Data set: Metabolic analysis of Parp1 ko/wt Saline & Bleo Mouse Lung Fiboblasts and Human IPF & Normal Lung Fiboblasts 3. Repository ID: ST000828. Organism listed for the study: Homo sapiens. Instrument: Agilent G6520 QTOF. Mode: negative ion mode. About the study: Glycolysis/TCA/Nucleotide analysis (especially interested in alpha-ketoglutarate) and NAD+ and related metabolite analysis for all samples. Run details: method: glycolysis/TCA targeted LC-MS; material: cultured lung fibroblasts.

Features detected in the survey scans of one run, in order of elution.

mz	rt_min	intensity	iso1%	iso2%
325.014	31.07	9.6e2	-	-
380.992	31.07	5.7e2	-	-
223.020	31.09	8.7e2	-	-
176.989	31.09	8.2e2	-	-
258.920	31.11	1.0e3	-	-
417.072	31.11	8.5e2	-	-
262.062	31.11	8.3e2	-	-
249.974	31.11	5.2e2	-	-
250.040	31.12	7.6e2	-	-
225.079	31.12	7.5e2	-	-
269.242	31.12	6.2e2	-	-
312.168	31.12	5.2e2	-	-
92.927	31.16	5.6e2	-	-
608.102	31.17	6.2e2	-	-
325.184	31.19	5.7e2	-	-
347.010	31.21	9.1e2	-	-
305.248	31.21	6.3e2	-	-
1010.026	31.21	6.0e2	-	-
303.229	31.21	5.0e2	-	-
265.145	31.22	8.2e2	-	-
209.071	31.22	6.5e2	-	-
271.155	31.22	6.5e2	-	-
1080.008	31.22	5.5e2	-	-
340.999	31.22	5.5e2	-	-
599.097	31.24	5.1e2	-	-
196.904	31.26	5.9e2	-	-
329.093	31.26	5.8e2	-	-
187.096	31.27	5.7e2	-	-
487.293	31.27	5.4e2	-	-
183.004	31.29	1.0e3	-	-
136.930	31.29	1.0e3	-	-
388.131	31.29	5.7e2	-	-
297.148	31.29	5.5e2	-	-
305.021	31.31	8.9e2	-	-
357.932	31.31	6.4e2	-	-
272.886	31.31	5.6e2	-	-
780.026	31.32	1.1e3	-	-
130.086	31.32	7.5e2	-	-
116.072	31.32	6.3e2	-	-
209.936	31.32	6.2e2	-	-
286.101	31.32	5.6e2	-	-
593.970	31.34	6.4e2	-	-
969.000	31.34	6.1e2	-	-
999.027	31.34	5.8e2	-	-
1005.006	31.34	5.4e2	-	-
984.997	31.34	4.9e2	-	-
423.090	31.36	8.0e2	-	-
174.987	31.36	7.2e2	-	-
174.954	31.37	9.4e2	-	-
325.016	31.37	8.9e2	-	-
250.039	31.37	6.7e2	-	-
1036.058	31.37	5.2e2	-	-
347.092	31.37	5.0e2	-	-
176.987	31.39	8.4e2	-	-
339.034	31.39	5.3e2	-	-
225.078	31.42	7.5e2	-	-
312.907	31.44	7.2e2	-	-
262.062	31.44	7.1e2	-	-
270.938	31.44	5.1e2	-	-
173.957	31.45	8.4e2	-	-
709.941	31.45	7.4e2	-	-
137.889	31.45	5.9e2	-	-
181.002	31.45	4.9e2	-	-
325.009	31.47	8.4e2	-	-
330.918	31.47	8.3e2	-	-
435.080	31.47	6.6e2	-	-
209.932	31.47	5.3e2	-	-
725.521	31.49	7.0e2	-	-
242.176	31.49	6.7e2	-	-
347.089	31.52	5.8e2	-	-
276.048	31.52	5.5e2	-	-
286.104	31.54	6.9e2	-	-
608.105	31.54	6.6e2	-	-
339.028	31.54	5.7e2	-	-
884.007	31.55	7.6e2	-	-
272.885	31.55	5.4e2	-	-
1008.007	31.57	1.1e3	-	-
177.042	31.57	9.1e2	-	-
195.033	31.57	7.0e2	-	-
357.928	31.57	6.8e2	-	-
469.941	31.57	5.2e2	-	-
1005.018	31.57	4.9e2	-	-
258.919	31.59	1.1e3	-	-
142.021	31.59	5.5e2	-	-
1010.021	31.59	5.4e2	-	-
388.820	31.60	4.9e2	-	-
286.911	31.62	8.8e2	-	-
150.932	31.64	8.9e2	-	-
271.087	31.64	8.3e2	-	-
174.954	31.64	7.4e2	-	-
270.939	31.64	5.5e2	-	-
339.034	31.65	6.9e2	-	-
336.898	31.65	6.2e2	-	-
192.069	31.65	5.5e2	-	-
250.980	31.65	5.0e2	-	-
258.922	31.67	1.0e3	-	-
225.078	31.67	6.9e2	-	-
235.179	31.70	1.1e3	-	-
281.247	31.72	1.0e3	-	-
209.072	31.72	8.4e2	-	-
